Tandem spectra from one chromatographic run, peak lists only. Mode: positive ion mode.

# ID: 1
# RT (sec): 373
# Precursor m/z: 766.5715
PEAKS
184.0731 (18%); 579.5337 (1%); 580.5393 (1%); 581.5416 (6%); 623.5002 (4%); 624.5069 (5%); 625.5082 (39%); 758.5691 (21%);
766.5660 (100%)
END

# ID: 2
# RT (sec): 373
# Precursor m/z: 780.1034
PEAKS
184.0726 (43%); 185.0750 (6%); 575.5033 (5%); 597.4845 (17%); 721.4763 (25%); 758.5698 (63%); 759.5701 (100%); 760.5762 (55%)
END

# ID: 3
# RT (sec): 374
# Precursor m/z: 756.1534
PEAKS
184.0730 (100%); 185.0760 (3%)
END

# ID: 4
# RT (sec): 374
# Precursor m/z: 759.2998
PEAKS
86.0979 (4%); 125.0004 (8%); 184.0730 (100%); 185.0756 (23%); 757.1474 (5%)
END

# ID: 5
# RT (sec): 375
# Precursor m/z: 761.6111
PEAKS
124.9996 (4%); 184.0729 (100%); 185.0761 (51%); 186.0775 (39%); 187.0801 (6%); 759.1453 (5%)
END

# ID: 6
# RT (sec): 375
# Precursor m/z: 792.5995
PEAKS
125.0000 (1%); 184.0730 (24%); 185.0752 (1%); 651.5258 (2%); 758.5679 (15%); 759.5686 (13%); 792.5881 (100%)
END

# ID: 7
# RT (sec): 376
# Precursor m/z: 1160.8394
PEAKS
184.0734 (14%); 597.4832 (6%); 621.4900 (5%); 721.4636 (5%); 722.4793 (11%); 758.5698 (73%); 759.5695 (45%); 780.5505 (100%);
781.5574 (57%); 782.5768 (38%); 783.5748 (17%); 804.5496 (48%); 805.5570 (22%); 1160.8347 (100%)
END

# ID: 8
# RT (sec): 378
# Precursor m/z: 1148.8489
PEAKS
184.0729 (9%); 597.4949 (3%); 598.4942 (4%); 721.4796 (8%); 722.4865 (3%); 758.5696 (100%); 759.5336 (3%); 759.5732 (36%);
780.5519 (93%); 781.5549 (50%); 782.5522 (3%); 784.5701 (2%); 784.5992 (3%); 1148.8408 (90%)
END

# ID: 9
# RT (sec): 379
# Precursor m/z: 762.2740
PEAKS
184.0732 (100%); 185.0767 (44%); 186.0779 (41%); 187.0801 (10%); 579.5395 (4%); 621.4869 (10%); 719.4619 (4%); 738.5226 (4%);
758.5713 (5%); 759.5704 (13%); 760.1429 (5%); 760.5800 (4%)
END

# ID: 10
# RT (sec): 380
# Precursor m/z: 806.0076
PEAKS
184.0734 (95%); 185.0742 (5%); 622.4983 (3%); 623.5001 (15%); 747.4971 (20%); 747.5698 (3%); 747.5924 (4%); 780.5485 (6%);
781.5568 (4%); 782.5630 (3%); 783.5479 (4%); 784.5834 (88%); 785.5864 (100%); 786.5906 (49%)
END

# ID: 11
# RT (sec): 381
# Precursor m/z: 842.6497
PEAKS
184.0734 (16%); 759.5732 (5%); 784.5842 (100%)
END

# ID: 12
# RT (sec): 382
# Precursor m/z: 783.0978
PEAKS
124.9998 (3%); 184.0732 (100%); 185.0762 (3%); 758.5698 (10%); 759.5718 (7%); 780.5507 (10%); 781.5547 (9%)
END

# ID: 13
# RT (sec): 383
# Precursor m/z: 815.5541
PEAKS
184.0740 (13%); 502.3314 (3%); 504.3401 (2%); 526.3181 (4%); 575.5053 (23%); 601.5170 (5%); 625.5187 (3%); 628.5444 (3%);
629.5710 (3%); 630.5515 (25%); 674.4345 (3%); 716.5239 (25%); 756.5121 (3%); 815.5621 (100%)
END

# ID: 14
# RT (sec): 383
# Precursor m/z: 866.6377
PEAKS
184.0731 (11%); 626.5258 (4%); 767.5435 (4%); 808.5833 (100%); 866.6377 (30%)
END

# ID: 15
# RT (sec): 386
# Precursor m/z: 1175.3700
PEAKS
184.0740 (12%); 746.5790 (8%); 758.5472 (8%); 758.5695 (27%); 759.5768 (12%); 760.5707 (9%); 780.5562 (12%); 782.5753 (25%);
784.5856 (100%); 785.5875 (38%); 786.5787 (12%); 806.5666 (47%); 807.5674 (53%); 808.5742 (39%)
END

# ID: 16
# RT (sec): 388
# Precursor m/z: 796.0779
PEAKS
125.0011 (2%); 184.0738 (100%); 185.0766 (4%); 528.3395 (2%); 601.5268 (2%); 623.5057 (9%); 624.4980 (4%); 747.4961 (13%);
748.4945 (10%); 766.5717 (9%); 784.5842 (90%); 785.5919 (74%); 786.6045 (2%); 796.0772 (23%)
END

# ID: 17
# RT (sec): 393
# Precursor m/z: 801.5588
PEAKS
184.0737 (20%); 185.0761 (3%); 219.1763 (6%); 742.5758 (8%); 743.5769 (100%); 784.5763 (3%); 796.5970 (3%)
END

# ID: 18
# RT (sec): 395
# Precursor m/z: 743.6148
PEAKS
125.0004 (5%); 184.0735 (100%); 185.0766 (32%); 481.3480 (3%); 502.3280 (4%); 503.3331 (6%); 602.5229 (26%); 741.2023 (5%)
END

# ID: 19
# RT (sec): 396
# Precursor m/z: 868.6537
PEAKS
184.0729 (14%); 768.5872 (14%); 769.5937 (11%); 785.5895 (6%); 810.5992 (100%); 868.6495 (28%)
END

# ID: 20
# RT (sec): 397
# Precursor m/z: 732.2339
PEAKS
184.0729 (100%); 185.0755 (10%); 714.5905 (4%)
END

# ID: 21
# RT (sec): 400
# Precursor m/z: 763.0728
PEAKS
124.9995 (4%); 184.0732 (100%); 185.0760 (30%); 186.0776 (13%); 760.1562 (2%)
END

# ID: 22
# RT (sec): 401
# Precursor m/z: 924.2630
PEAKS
223.0626 (3%); 267.0039 (5%); 281.0508 (9%); 297.0827 (3%); 341.0168 (11%); 355.0696 (25%); 371.1015 (24%); 415.0343 (1%);
429.0857 (19%); 445.1180 (16%); 503.1079 (1%); 889.2269 (10%); 889.2594 (6%); 924.2722 (100%)
END

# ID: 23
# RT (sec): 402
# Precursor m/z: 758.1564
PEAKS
124.9999 (3%); 184.0731 (100%); 185.0757 (2%)
END

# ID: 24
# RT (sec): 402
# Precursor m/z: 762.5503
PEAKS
86.0973 (2%); 124.9997 (6%); 184.0726 (100%); 185.0755 (54%); 186.0773 (29%); 760.1548 (10%)
END

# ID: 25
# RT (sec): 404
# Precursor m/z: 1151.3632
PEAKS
184.0734 (6%); 599.5012 (5%); 723.4843 (4%); 723.5071 (2%); 760.5862 (81%); 761.5842 (7%); 770.5898 (2%); 780.0804 (2%);
782.5671 (100%); 783.5713 (8%); 1151.3616 (56%)
END

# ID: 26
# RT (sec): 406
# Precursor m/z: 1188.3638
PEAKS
760.5875 (13%); 782.5669 (33%); 783.5510 (5%); 783.5886 (6%); 786.5989 (7%); 795.6170 (6%); 808.5764 (10%); 808.6035 (8%);
809.5735 (7%); 832.5563 (6%); 832.5994 (6%); 834.6010 (12%); 856.5891 (11%); 1188.3668 (100%)
END

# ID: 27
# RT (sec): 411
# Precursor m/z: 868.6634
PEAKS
184.0729 (11%); 810.6014 (100%)
END

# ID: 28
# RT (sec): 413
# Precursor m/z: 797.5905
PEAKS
184.0735 (60%); 185.0771 (6%); 502.3263 (2%); 603.5344 (3%); 625.5177 (10%); 628.5410 (2%); 749.5079 (14%); 786.6006 (100%);
787.6035 (7%); 788.6047 (3%); 789.6049 (3%)
END

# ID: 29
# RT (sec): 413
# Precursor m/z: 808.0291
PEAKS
184.0730 (69%); 185.0762 (6%); 506.3655 (2%); 507.3576 (2%); 603.5366 (6%); 625.5136 (28%); 749.5089 (34%); 749.5606 (3%);
786.6015 (92%); 787.6010 (100%); 788.6057 (38%); 789.6294 (3%)
END

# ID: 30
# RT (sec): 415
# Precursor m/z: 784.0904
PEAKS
184.0732 (100%); 185.0766 (6%); 760.5819 (2%); 780.5473 (2%); 781.5535 (3%)
END

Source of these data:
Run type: pooled QC
Method: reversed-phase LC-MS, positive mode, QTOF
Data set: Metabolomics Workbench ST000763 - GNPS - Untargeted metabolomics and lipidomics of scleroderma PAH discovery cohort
